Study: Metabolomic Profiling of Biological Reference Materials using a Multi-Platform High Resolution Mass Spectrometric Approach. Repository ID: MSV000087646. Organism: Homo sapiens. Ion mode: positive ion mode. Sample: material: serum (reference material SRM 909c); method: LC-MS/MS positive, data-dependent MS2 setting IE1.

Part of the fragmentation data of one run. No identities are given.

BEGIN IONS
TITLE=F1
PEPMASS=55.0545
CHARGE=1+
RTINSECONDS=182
51.0234 2
53.0026 16
53.0389 39
55.0546 100
END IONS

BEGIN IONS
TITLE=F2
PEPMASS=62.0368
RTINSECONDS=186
61.9278 3
62.0321 13
62.0369 63
62.0432 100
END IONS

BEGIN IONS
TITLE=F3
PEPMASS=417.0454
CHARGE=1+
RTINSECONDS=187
92.0806 3
117.9583 4
143.9984 13
148.9774 3
171.9928 13
176.9711 4
177.9667 7
190.0034 100
198.0082 21
203.9827 8
216.0190 28
244.0137 4
245.8679 4
288.0035 23
289.0107 3
301.0113 4
306.0150 4
346.4281 3
END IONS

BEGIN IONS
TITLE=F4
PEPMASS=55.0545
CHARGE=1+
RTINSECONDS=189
53.0026 16
53.0390 38
55.0546 100
END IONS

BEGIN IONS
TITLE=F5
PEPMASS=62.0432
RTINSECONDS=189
59.5214 2
62.0432 100
END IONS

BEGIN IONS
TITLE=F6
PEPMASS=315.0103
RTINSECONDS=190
73.0848 3
131.9952 8
140.0015 5
141.9801 5
157.9740 4
158.0123 9
167.9968 6
175.9857 5
186.0073 23
199.0382 4
204.0176 39
213.0164 8
214.9949 6
218.9666 7
222.0287 12
225.0163 4
227.0340 3
241.0116 38
243.0276 49
257.0060 12
259.0215 32
269.0077 8
269.0434 16
287.0172 57
287.0548 10
297.0032 8
297.0402 14
298.8360 3
315.0119 100
END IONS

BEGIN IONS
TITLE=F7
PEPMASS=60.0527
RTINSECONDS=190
50.0510 1
56.9967 1
60.0528 100
END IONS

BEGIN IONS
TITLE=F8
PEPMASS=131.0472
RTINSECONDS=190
84.0444 28
85.0477 100
END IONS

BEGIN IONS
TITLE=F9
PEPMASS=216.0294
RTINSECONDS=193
137.9870 7
155.9970 3
170.0299 10
180.0533 3
188.0405 7
198.0195 67
198.1123 2
216.0301 100
END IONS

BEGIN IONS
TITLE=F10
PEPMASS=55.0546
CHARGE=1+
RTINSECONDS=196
53.0026 18
53.0390 37
55.0546 100
END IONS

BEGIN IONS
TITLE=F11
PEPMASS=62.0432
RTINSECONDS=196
56.4586 3
56.9382 2
62.0432 100
END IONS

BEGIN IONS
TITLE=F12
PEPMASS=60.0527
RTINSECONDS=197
59.9305 1
60.0447 89
60.0528 100
60.0810 63
END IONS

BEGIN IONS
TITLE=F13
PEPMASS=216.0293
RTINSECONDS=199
79.1130 3
84.0448 3
126.0912 3
137.9872 6
170.0290 14
188.0400 11
198.0197 68
198.1128 5
216.0301 100
END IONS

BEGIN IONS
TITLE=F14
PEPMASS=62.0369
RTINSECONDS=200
59.5216 4
62.0369 100
END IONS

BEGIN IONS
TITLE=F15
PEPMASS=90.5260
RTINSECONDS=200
62.9899 3
65.0387 5
71.9292 8
72.0808 18
72.9371 100
73.0468 23
79.0210 6
81.0003 6
END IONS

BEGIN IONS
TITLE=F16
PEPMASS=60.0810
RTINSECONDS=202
54.0061 2
60.0810 100
END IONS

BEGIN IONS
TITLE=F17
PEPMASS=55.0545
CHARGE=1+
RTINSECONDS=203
53.0026 15
53.0389 33
55.0545 100
END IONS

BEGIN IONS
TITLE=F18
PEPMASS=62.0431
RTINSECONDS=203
51.7807 2
58.8861 2
59.5214 4
62.0432 100
END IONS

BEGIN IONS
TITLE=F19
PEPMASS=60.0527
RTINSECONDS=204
59.9306 2
60.0447 85
60.0528 100
60.0810 67
END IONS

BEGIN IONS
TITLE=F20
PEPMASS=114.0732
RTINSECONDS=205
72.0445 4
72.0808 4
72.9371 100
73.0468 5
86.0600 7
86.0712 3
90.9477 64
91.0573 17
108.9582 16
END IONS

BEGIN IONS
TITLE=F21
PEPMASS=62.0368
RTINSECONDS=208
56.1178 3
56.7648 4
56.9993 3
59.2237 3
59.5215 5
59.8038 3
62.0370 100
END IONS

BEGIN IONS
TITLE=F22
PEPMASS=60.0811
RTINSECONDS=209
54.0059 2
60.0810 100
END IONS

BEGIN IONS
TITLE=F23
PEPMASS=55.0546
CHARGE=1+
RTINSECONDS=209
51.0234 1
53.0026 16
53.0390 40
55.0546 100
END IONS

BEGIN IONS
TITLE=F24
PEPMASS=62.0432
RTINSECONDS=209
59.5214 4
62.0432 100
END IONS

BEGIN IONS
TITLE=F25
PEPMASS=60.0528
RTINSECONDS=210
54.0060 1
60.0528 100
END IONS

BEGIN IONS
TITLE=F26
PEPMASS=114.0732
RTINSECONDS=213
72.0444 4
72.0808 5
72.9371 100
73.0468 6
86.0601 3
86.0712 4
90.9476 63
91.0573 21
108.9583 17
END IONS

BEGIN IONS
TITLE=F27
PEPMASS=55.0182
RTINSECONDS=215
51.0233 5
53.0026 43
53.0390 100
55.0182 19
END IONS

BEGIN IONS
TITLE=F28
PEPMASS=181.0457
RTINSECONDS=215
57.0467 6
81.0697 6
124.0512 9
138.9858 15
140.0190 12
151.8765 8
158.0297 94
176.0405 88
181.0470 100
END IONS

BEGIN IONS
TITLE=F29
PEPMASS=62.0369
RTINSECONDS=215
54.3199 4
59.5214 5
62.0369 100
END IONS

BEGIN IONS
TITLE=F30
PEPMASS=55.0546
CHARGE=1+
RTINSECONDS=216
51.0234 2
53.0026 18
53.0390 38
55.0546 100
END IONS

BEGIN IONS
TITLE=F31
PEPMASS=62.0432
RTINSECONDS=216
59.5215 3
62.0433 100
END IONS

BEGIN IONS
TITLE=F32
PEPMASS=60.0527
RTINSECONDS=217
54.0061 1
60.0528 100
END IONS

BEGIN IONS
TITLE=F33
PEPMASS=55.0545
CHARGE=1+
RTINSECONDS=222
51.0232 1
53.0026 17
53.0389 38
55.0546 100
END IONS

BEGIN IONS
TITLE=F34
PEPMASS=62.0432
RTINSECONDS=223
59.5213 2
62.0432 100
END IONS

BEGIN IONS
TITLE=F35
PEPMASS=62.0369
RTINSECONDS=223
59.5216 4
62.0369 100
END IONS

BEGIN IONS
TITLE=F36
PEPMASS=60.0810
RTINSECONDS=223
54.0060 2
60.0810 100
END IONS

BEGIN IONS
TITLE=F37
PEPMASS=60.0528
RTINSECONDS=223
54.0057 1
60.0528 100
END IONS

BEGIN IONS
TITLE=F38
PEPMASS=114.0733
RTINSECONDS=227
72.0808 5
72.9371 100
73.0468 5
86.0713 4
90.9477 63
91.0574 23
108.9583 17
END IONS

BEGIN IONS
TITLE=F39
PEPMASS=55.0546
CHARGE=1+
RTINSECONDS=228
51.0233 1
53.0026 17
53.0389 37
55.0546 100
END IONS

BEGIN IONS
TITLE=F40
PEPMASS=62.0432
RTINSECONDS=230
62.0321 17
62.0369 60
62.0433 100
END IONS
